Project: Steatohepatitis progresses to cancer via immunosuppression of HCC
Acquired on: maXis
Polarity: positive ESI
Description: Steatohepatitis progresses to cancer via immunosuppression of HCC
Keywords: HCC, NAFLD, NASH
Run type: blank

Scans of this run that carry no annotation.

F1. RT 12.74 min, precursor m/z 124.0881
85.063 1
98.944 1
124.088 100

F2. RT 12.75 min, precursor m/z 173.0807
130.060 11
133.930 5
173.081 100

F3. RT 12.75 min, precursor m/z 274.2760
85.098 9
90.976 9
178.118 8
272.296 5
274.279 100

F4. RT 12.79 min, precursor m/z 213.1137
130.088 20
153.030 8
172.085 4
189.010 7
213.114 100

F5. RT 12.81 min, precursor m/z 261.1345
93.069 10
95.083 6
133.061 8
171.003 7
201.131 9
203.109 10
238.890 18
256.886 11
261.136 100

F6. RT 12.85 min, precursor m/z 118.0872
116.972 12
117.962 11
117.977 7
118.089 100

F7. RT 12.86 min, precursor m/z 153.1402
152.082 8
152.121 8
153.114 8
153.139 100

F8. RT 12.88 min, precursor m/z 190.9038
122.975 100
125.073 73
149.931 58
173.084 73
175.086 58
181.084 52

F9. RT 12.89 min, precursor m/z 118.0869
101.081 7
118.088 100

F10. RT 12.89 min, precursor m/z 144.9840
84.043 6
86.041 8
103.958 9
117.981 11
118.968 8
120.951 8
121.967 100
123.966 11
131.965 44
144.986 49

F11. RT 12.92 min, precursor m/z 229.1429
90.975 7
108.050 9
119.984 8
145.956 10
160.976 9
161.018 7
164.963 7
182.982 7
189.118 10
229.143 100

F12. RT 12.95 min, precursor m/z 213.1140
130.090 9
168.053 15
170.196 20
197.093 5
198.127 9
213.114 100

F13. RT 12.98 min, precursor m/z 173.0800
130.064 30
130.091 9
173.082 100

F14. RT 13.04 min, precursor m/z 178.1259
96.087 5
102.971 5
119.054 5
122.083 5
135.998 9
137.929 6
153.937 6
161.077 5
178.125 100

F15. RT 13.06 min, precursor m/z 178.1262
84.895 11
119.045 7
120.053 7
136.082 6
154.944 7
171.951 8
178.127 100

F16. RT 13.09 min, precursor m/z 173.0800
113.075 16
130.063 15
131.067 12
140.981 9
144.107 11
173.081 100

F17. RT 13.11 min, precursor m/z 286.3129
85.100 9
189.115 7
215.890 21
222.871 8
233.901 11
236.881 7
258.894 8
261.891 29
279.906 16
286.312 100

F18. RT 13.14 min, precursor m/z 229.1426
101.960 5
148.088 4
172.088 9
181.958 4
183.060 4
184.899 4
186.982 12
188.971 4
189.112 10
229.141 100

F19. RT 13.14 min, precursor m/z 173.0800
130.061 13
173.082 100

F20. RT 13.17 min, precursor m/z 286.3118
131.052 9
177.145 9
216.921 13
228.900 14
243.892 15
261.897 31
263.894 12
279.901 11
281.892 10
286.313 100

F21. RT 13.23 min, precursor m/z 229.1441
128.063 4
129.971 4
134.022 4
145.957 4
149.072 7
163.967 20
181.980 5
186.996 6
200.116 4
229.143 100

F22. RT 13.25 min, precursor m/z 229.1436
103.963 6
119.978 6
145.941 5
147.953 5
149.069 7
163.917 5
163.966 11
174.098 5
186.973 5
229.145 100

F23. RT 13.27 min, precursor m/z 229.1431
105.069 9
129.973 8
145.957 14
155.979 6
163.968 6
171.104 7
184.885 10
186.983 8
211.124 6
229.145 100

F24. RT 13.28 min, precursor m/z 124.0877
107.061 1
124.088 100

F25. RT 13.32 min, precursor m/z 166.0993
108.078 7
123.090 8
124.088 16
125.053 5
125.070 6
125.088 5
138.091 5
147.093 5
150.064 5
166.101 100

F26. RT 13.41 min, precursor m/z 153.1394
126.104 4
153.140 100

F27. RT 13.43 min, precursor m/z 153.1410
109.068 6
135.929 4
153.140 100

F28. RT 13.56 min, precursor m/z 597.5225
123.125 7
127.073 5
226.951 5
254.089 4
281.116 6
310.311 6
593.659 4
594.614 9
595.507 57
597.522 100

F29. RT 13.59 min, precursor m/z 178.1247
161.083 9
162.130 5
178.126 100

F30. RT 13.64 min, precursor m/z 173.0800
100.038 7
113.071 10
116.103 6
130.061 4
151.946 8
173.079 100
